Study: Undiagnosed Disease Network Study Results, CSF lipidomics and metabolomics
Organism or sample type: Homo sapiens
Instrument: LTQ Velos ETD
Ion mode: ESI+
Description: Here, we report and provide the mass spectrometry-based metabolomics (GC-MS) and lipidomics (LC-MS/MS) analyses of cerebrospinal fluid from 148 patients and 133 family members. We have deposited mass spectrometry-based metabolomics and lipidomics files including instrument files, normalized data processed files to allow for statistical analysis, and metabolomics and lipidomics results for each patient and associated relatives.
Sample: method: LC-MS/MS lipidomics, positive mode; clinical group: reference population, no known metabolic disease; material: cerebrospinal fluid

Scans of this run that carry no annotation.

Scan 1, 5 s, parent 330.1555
[313.058,100]
[312.101,41]
[295.178,18]
[272.221,10]
[271.066,8]
[270.013,10]
[267.134,6]
[256.244,9]
[253.168,17]
[220.113,7]
[207.201,19]
[186.152,19]
[169.109,8]
[145.168,11]

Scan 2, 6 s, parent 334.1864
[317.127,100]
[316.264,32]
[299.232,20]
[257.075,18]
[171.043,31]
[169.148,28]
[157.071,18]
[149.086,24]
[141.067,17]
[115.127,22]
[113.028,29]
[109.144,20]
[101.099,30]
[97.108,31]

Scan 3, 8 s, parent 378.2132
[361.195,100]
[360.201,92]
[343.286,30]
[332.230,15]
[320.238,19]
[318.921,17]
[318.201,22]
[248.188,22]
[157.054,27]
[141.016,17]
[115.012,16]
[113.093,17]
[111.143,16]
[99.122,18]

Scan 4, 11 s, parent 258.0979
[241.221,100]
[240.163,26]
[223.165,16]
[213.168,8]
[200.209,8]
[198.250,7]
[173.079,5]

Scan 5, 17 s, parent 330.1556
[313.134,100]
[312.078,31]
[295.194,9]
[286.011,4]
[284.287,4]
[271.199,9]
[270.126,8]
[258.089,4]
[256.311,4]
[253.114,14]
[207.175,8]
[186.017,16]
[169.130,7]
[145.057,4]

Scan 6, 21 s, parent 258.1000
[241.077,100]
[240.192,14]
[239.059,5]
[223.136,9]
[213.202,6]
[199.095,4]

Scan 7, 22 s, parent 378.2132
[361.148,74]
[360.150,100]
[343.189,45]
[337.102,12]
[320.045,19]
[319.157,18]
[315.133,16]
[292.909,13]
[157.129,28]
[153.125,12]
[142.106,13]
[123.147,18]
[111.141,11]
[99.092,24]

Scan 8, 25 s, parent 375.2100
[358.290,57]
[357.274,100]
[340.188,18]
[339.232,9]
[330.947,14]
[329.271,11]
[317.095,26]
[315.184,30]
[303.221,10]
[289.929,9]
[287.209,11]
[277.066,12]
[255.163,10]
[245.294,9]

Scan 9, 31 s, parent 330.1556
[313.170,100]
[312.273,33]
[295.146,14]
[286.163,10]
[284.940,6]
[272.124,9]
[271.025,8]
[267.096,9]
[253.181,13]
[244.836,6]
[211.026,7]
[207.175,17]
[186.026,18]
[169.143,7]

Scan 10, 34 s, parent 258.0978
[241.025,100]
[223.045,7]
[216.204,4]
[213.159,9]
[198.074,5]

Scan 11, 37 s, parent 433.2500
[416.280,100]
[415.136,88]
[398.198,18]
[397.202,17]
[375.188,37]
[373.053,63]
[359.215,19]
[349.041,17]
[345.191,17]
[322.922,45]
[320.970,40]
[289.184,32]
[275.226,38]
[99.137,17]

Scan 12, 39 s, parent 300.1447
[284.046,5]
[283.156,100]
[282.269,49]
[265.919,5]
[257.206,7]
[255.212,9]
[254.167,7]
[243.243,7]
[240.181,5]
[239.122,7]
[139.120,8]

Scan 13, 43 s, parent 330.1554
[313.073,100]
[312.076,29]
[295.137,9]
[286.128,10]
[272.246,9]
[270.899,6]
[269.910,17]
[258.086,9]
[253.115,11]
[244.895,8]
[207.165,10]
[186.085,23]
[169.128,15]
[145.180,11]

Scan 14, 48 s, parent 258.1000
[258.103,48]
[241.065,100]
[240.197,15]
[223.168,7]
[213.128,8]
[212.231,5]

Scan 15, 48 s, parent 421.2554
[385.655,62]
[361.160,82]
[306.723,50]
[270.172,61]
[234.731,67]
[229.955,69]
[229.148,62]
[162.862,68]
[145.066,62]
[138.993,100]
[93.982,79]

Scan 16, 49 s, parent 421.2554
[404.240,26]
[403.215,100]
[385.338,15]
[377.015,19]
[363.282,30]
[360.949,37]
[359.231,10]
[358.146,8]
[339.041,9]
[333.166,16]
[291.353,10]
[279.308,9]
[267.102,8]
[263.244,10]

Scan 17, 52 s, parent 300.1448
[283.108,100]
[282.109,32]
[268.211,5]
[264.975,7]
[263.936,8]
[258.092,4]
[254.999,6]
[254.101,6]
[243.085,4]
[241.827,8]
[240.943,7]
[237.129,4]
[225.220,5]
[222.137,4]

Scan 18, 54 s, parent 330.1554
[313.121,100]
[312.154,24]
[295.146,13]
[285.277,9]
[272.228,7]
[270.033,17]
[267.207,6]
[258.240,6]
[256.158,5]
[253.146,20]
[207.129,18]
[186.157,17]
[169.136,9]
[145.151,10]

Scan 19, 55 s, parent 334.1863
[317.188,100]
[315.983,33]
[299.124,37]
[271.172,21]
[171.126,33]
[168.999,26]
[167.187,30]
[157.126,20]
[148.994,18]
[123.141,18]
[115.070,24]
[113.015,21]
[101.051,49]
[97.081,41]

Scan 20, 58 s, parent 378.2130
[361.142,100]
[360.174,98]
[343.274,24]
[337.066,38]
[335.950,29]
[319.132,37]
[315.113,36]
[295.130,24]
[293.026,28]
[248.186,28]
[156.985,30]
[155.199,30]
[123.060,32]
[115.075,53]

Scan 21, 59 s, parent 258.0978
[241.184,100]
[240.142,19]
[223.208,8]
[216.974,6]
[213.099,5]
[198.932,5]
[183.150,6]

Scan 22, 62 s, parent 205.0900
[187.165,100]
[177.128,98]
[169.212,7]
[163.887,20]
[163.207,49]
[161.158,29]
[159.091,11]
[149.156,44]
[147.000,39]
[123.135,19]
[121.140,10]
[111.082,11]
[110.087,10]
[93.098,8]

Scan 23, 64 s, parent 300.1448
[283.114,100]
[282.160,48]
[268.237,5]
[265.215,9]
[264.139,7]
[255.261,6]
[254.237,8]
[241.115,7]
[240.238,8]
[225.228,11]
[179.173,4]
[168.160,8]
[154.096,5]
[83.054,4]

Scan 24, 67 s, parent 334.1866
[317.205,100]
[316.086,26]
[299.180,25]
[171.148,41]
[169.092,31]
[167.128,22]
[157.077,27]
[155.153,15]
[149.002,19]
[115.081,18]
[113.091,28]
[109.056,16]
[101.028,48]
[99.012,20]

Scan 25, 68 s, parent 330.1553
[313.115,100]
[312.161,24]
[295.082,10]
[285.214,5]
[272.260,13]
[271.159,8]
[270.051,13]
[258.283,5]
[256.145,7]
[253.080,15]
[207.198,12]
[186.140,17]
[185.076,6]
[169.149,11]

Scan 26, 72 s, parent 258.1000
[241.756,5]
[241.112,100]
[240.264,17]
[223.183,17]
[213.082,12]
[211.990,6]
[200.082,10]
[199.014,8]
[183.172,5]

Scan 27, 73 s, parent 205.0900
[202.045,5]
[187.188,100]
[181.017,6]
[177.218,66]
[161.146,15]
[159.152,12]
[149.079,38]
[146.969,47]
[107.123,8]

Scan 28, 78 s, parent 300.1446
[283.114,100]
[282.198,41]
[268.244,4]
[264.318,5]
[255.131,6]
[254.068,7]
[241.178,6]
[240.297,7]
[223.181,4]
[201.205,5]

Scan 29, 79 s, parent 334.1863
[317.097,100]
[315.987,25]
[299.182,19]
[171.098,27]
[169.098,26]
[167.202,20]
[155.154,17]
[149.026,22]
[115.106,30]
[113.062,27]
[111.097,20]
[101.051,42]
[99.058,31]
[97.127,46]

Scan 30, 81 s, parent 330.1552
[313.146,100]
[312.222,33]
[299.722,6]
[295.165,9]
[272.169,8]
[270.968,6]
[270.163,14]
[266.998,8]
[256.171,7]
[253.159,12]
[244.974,6]
[207.073,17]
[186.031,27]
[169.139,6]

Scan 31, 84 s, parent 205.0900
[188.157,20]
[187.210,100]
[177.025,87]
[164.025,11]
[161.135,27]
[159.068,8]
[149.113,42]
[145.107,25]
[135.148,9]
[123.087,11]
[109.081,17]
[105.036,7]

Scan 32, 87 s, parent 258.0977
[241.171,100]
[240.129,41]
[223.193,11]
[216.926,5]
[214.929,5]
[213.190,9]
[212.184,6]
[198.093,5]

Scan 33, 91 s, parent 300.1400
[283.092,100]
[282.169,44]
[272.182,7]
[255.207,13]
[254.176,9]
[240.946,10]
[237.090,4]
[226.095,6]
[225.209,4]
[212.058,5]

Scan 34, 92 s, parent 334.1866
[317.129,100]
[316.104,34]
[299.099,27]
[271.106,13]
[171.122,46]
[169.103,20]
[167.117,16]
[149.153,21]
[115.041,16]
[113.067,33]
[111.136,15]
[109.127,15]
[99.111,23]
[97.048,34]

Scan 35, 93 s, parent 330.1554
[313.122,100]
[312.150,27]
[295.266,17]
[285.137,4]
[284.238,5]
[272.296,6]
[271.054,7]
[253.087,26]
[207.096,11]
[186.200,12]
[169.121,8]

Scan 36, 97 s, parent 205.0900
[188.123,11]
[187.120,100]
[177.153,28]
[175.184,5]
[163.155,29]
[161.161,15]
[148.978,61]
[147.147,27]
[135.048,11]
[132.969,4]
[99.112,9]

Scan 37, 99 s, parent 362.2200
[345.145,100]
[344.117,21]
[327.234,13]
[305.034,10]
[303.123,13]
[302.213,13]
[285.166,9]
[157.121,11]
[123.123,12]
[115.103,8]
[112.917,8]
[101.099,10]
[99.076,16]
[97.123,10]

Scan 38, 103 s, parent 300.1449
[283.128,100]
[282.300,54]
[281.225,5]
[265.106,9]
[254.962,16]
[253.965,6]
[242.156,6]
[240.968,11]
[237.103,4]
[225.182,5]
[212.268,6]
[183.126,5]
[168.216,7]
[113.138,5]

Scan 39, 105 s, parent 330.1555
[313.146,100]
[312.168,33]
[295.157,17]
[294.271,7]
[285.307,9]
[272.115,10]
[271.039,9]
[270.302,8]
[267.168,6]
[256.103,12]
[253.076,14]
[186.099,19]
[169.063,10]
[145.047,7]

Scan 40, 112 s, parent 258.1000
[241.161,100]
[240.076,23]
[223.081,14]
[216.084,5]
[213.187,9]
[212.073,7]
[198.955,5]
[182.219,4]
[171.064,5]

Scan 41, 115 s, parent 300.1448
[283.127,100]
[282.097,46]
[281.333,5]
[265.312,5]
[264.314,6]
[258.059,5]
[242.212,6]
[241.050,20]
[240.178,6]
[237.061,6]
[225.946,4]
[225.132,5]
[215.055,5]
[212.021,7]

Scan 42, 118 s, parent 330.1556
[313.145,100]
[312.239,30]
[295.153,14]
[284.348,6]
[272.189,10]
[271.077,11]
[270.040,6]
[268.229,5]
[267.171,8]
[256.192,7]
[255.232,6]
[253.150,17]
[233.219,6]
[186.074,18]

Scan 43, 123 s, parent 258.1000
[241.082,100]
[240.073,32]
[230.008,4]
[223.140,7]
[216.915,6]
[216.269,8]
[212.041,7]

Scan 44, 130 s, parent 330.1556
[313.160,100]
[295.241,9]
[285.206,4]
[272.280,10]
[271.233,6]
[270.304,14]
[267.174,15]
[253.169,15]
[237.143,4]
[232.131,4]
[207.158,10]
[186.226,13]
[169.149,8]
[145.011,5]

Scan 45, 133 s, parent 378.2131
[361.133,54]
[360.247,100]
[359.370,18]
[346.273,12]
[343.184,23]
[342.314,12]
[334.142,12]
[332.259,11]
[320.308,12]
[318.289,12]
[315.230,11]
[248.110,17]
[156.996,13]
[123.117,13]

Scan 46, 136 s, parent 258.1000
[241.111,98]
[240.160,100]
[239.169,12]
[226.109,40]
[223.135,10]
[222.267,5]
[215.185,29]
[213.246,11]
[212.158,9]
[198.100,12]
[183.191,5]
[135.164,13]
[126.126,19]
[125.129,11]

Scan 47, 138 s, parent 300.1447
[283.132,100]
[282.151,28]
[272.174,13]
[268.082,7]
[265.178,4]
[257.214,6]
[254.059,6]
[240.173,4]

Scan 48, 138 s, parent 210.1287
[193.102,48]
[192.096,100]
[191.090,27]
[151.092,9]
[150.085,19]
[150.055,4]
[149.079,5]

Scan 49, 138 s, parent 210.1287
[193.048,49]
[192.094,100]
[191.129,27]

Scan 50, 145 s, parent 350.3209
[304.316,21]
[303.310,15]
[210.129,76]
[193.102,36]
[192.096,100]
[191.090,42]
[171.120,19]
[164.123,28]
[163.117,51]
[162.111,10]
[134.090,5]
[133.084,6]

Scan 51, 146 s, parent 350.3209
[332.290,39]
[331.307,29]
[304.301,16]
[303.335,13]
[218.145,5]
[211.114,6]
[210.118,100]
[209.168,7]
[192.093,7]
[171.138,5]
[163.127,10]

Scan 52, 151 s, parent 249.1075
[249.109,42]
[136.048,100]

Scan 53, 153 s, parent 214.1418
[195.217,30]
[186.119,54]
[182.132,9]
[181.022,11]
[178.045,6]
[171.213,27]
[168.195,9]
[153.079,23]
[150.076,100]
[140.062,8]
[136.056,9]
[125.060,6]
[123.100,8]
[113.031,24]

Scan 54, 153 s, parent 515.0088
[268.999,46]
[186.996,100]
[104.992,32]

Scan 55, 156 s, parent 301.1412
[258.132,40]
[255.112,13]
[245.079,33]
[241.080,81]
[219.097,100]
[218.987,17]
[137.038,33]
[128.954,13]

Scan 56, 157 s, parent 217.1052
[199.098,100]
[198.203,15]
[185.233,11]
[176.009,14]
[175.055,22]
[173.156,53]
[157.996,18]
[157.142,23]
[155.149,36]
[153.114,52]
[134.062,9]
[127.043,21]
[125.115,9]
[121.148,10]

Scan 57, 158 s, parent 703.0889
[620.900,82]
[538.901,51]
[538.245,5]
[382.932,100]
[350.942,65]

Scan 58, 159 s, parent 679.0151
[268.999,100]
[186.996,47]
[104.992,11]

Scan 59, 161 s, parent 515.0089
[268.999,48]
[186.996,100]
[104.992,32]

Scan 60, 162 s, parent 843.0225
[760.945,41]
[678.962,100]
[596.967,6]
[514.958,17]

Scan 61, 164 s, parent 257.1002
[240.172,7]
[238.954,8]
[193.198,4]
[175.036,11]
[159.105,100]
[131.101,5]

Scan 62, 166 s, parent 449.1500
[449.148,13]
[393.087,100]
[337.024,29]

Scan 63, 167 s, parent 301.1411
[245.078,48]
[241.132,47]
[223.248,10]
[219.024,14]
[213.113,12]
[196.131,65]
[183.858,9]
[176.940,9]
[174.149,100]
[138.065,10]
[130.953,9]
[128.953,56]

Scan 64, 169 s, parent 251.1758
[233.105,17]
[193.043,6]
[130.064,100]
[128.934,8]
[86.088,59]

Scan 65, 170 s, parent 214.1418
[197.212,22]
[196.179,100]
[195.018,13]
[186.113,33]
[182.232,6]
[172.137,22]
[171.213,6]
[168.185,31]
[158.156,43]
[155.095,5]
[152.942,10]
[112.122,7]
[89.125,19]

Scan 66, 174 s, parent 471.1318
[454.308,28]
[453.240,100]
[452.371,18]
[435.337,13]
[425.333,10]
[412.990,19]
[411.201,29]
[389.063,11]
[383.205,13]
[341.275,17]
[339.191,10]
[325.224,10]
[283.092,12]
[141.112,10]

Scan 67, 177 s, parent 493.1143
[476.364,15]
[475.245,100]
[474.331,72]
[457.289,23]
[449.159,10]
[447.509,12]
[435.246,21]
[433.254,37]
[411.131,15]
[407.175,9]
[405.194,16]
[393.193,11]
[373.218,12]
[209.183,10]

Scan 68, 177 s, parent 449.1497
[449.148,13]
[393.087,100]
[337.024,57]
[260.992,7]

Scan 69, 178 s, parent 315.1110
[315.111,15]
[304.003,12]
[297.186,39]
[287.205,14]
[283.110,51]
[269.191,39]
[255.175,15]
[255.113,36]
[241.099,18]
[233.166,15]
[226.182,20]
[187.112,100]
[121.065,26]
[103.050,12]

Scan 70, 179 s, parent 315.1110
[298.278,16]
[297.291,100]
[287.272,9]
[283.162,25]
[273.261,18]
[271.179,11]
[269.172,32]
[257.209,9]
[255.090,20]
[245.196,8]
[244.279,16]
[226.226,9]
[217.238,9]
[187.146,37]

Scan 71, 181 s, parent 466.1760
[449.149,10]
[393.087,100]
[337.024,20]

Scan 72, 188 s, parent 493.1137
[476.320,11]
[475.310,85]
[474.361,100]
[458.073,5]
[457.051,17]
[449.146,8]
[447.387,6]
[435.154,22]
[434.360,5]
[433.300,20]
[432.494,9]
[405.245,10]
[377.171,5]
[285.107,10]

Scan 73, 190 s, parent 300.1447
[283.132,100]
[282.183,92]
[281.179,11]
[272.232,43]
[269.285,6]
[268.191,9]
[264.042,12]
[255.190,8]
[254.254,18]
[241.147,17]
[240.222,17]
[225.172,7]
[128.087,11]
[99.104,6]

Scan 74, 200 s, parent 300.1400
[283.168,100]
[282.133,86]
[272.204,8]
[268.220,20]
[264.176,12]
[258.233,13]
[257.082,8]
[255.157,6]
[254.219,9]
[244.231,6]
[240.177,6]
[237.229,5]
[226.198,6]
[133.025,6]

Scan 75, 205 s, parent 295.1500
[295.150,41]
[277.217,17]
[207.100,6]
[162.041,100]
[149.132,4]

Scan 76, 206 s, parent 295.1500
[277.175,100]
[263.204,5]
[259.162,10]
[249.252,8]
[237.172,9]
[235.119,5]
[207.099,7]
[162.021,67]
[149.155,4]
[123.105,5]

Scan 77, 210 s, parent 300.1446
[283.144,100]
[282.146,86]
[272.190,6]
[268.253,12]
[265.174,5]
[264.240,21]
[258.966,4]
[258.221,7]
[257.179,7]
[254.097,18]
[242.203,12]
[240.273,10]
[226.216,7]
[199.203,4]

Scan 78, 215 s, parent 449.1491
[393.085,100]
[392.110,6]
[337.024,55]
[260.992,27]

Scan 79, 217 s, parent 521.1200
[504.277,60]
[503.310,91]
[491.480,17]
[486.268,12]
[477.099,20]
[475.215,11]
[463.225,100]
[461.149,27]
[433.238,13]
[421.130,16]
[390.050,13]
[353.078,15]
[237.274,14]
[211.218,16]

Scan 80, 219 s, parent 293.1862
[275.173,15]
[220.078,100]
[86.080,16]

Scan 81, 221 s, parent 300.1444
[283.110,100]
[282.169,69]
[272.211,11]
[264.125,9]
[257.160,6]
[254.204,12]
[253.266,5]
[244.118,9]
[241.084,11]
[240.175,8]
[228.205,13]
[226.252,5]
[188.178,5]
[160.138,14]

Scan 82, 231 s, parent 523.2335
[514.942,12]
[506.252,100]
[505.185,52]
[487.380,11]
[479.349,17]
[465.288,60]
[463.183,67]
[461.413,9]
[409.175,7]
[393.210,9]
[369.197,8]
[335.284,9]
[323.205,7]
[279.220,7]

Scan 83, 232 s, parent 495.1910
[439.146,100]
[369.183,14]

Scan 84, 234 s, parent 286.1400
[201.055,100]
[147.099,54]
[146.093,4]
[135.044,9]
[128.082,4]
[104.071,5]

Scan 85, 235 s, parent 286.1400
[269.197,13]
[268.193,8]
[256.280,9]
[201.068,100]
[147.116,23]

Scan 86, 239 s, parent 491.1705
[449.085,100]
[435.058,27]
[393.046,17]
[257.152,29]

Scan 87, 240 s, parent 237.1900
[87.153,61]
[86.151,100]

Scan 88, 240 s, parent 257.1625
[239.210,20]
[159.129,13]
[117.141,9]
[116.077,66]
[115.038,100]

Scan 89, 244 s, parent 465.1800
[433.111,100]
[409.089,51]
[408.149,6]
[387.157,64]
[331.083,5]

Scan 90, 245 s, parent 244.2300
[227.242,35]
[226.210,100]
[123.124,5]
[100.101,99]

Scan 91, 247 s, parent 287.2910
[269.130,5]
[147.048,100]
[128.039,11]
[104.088,8]
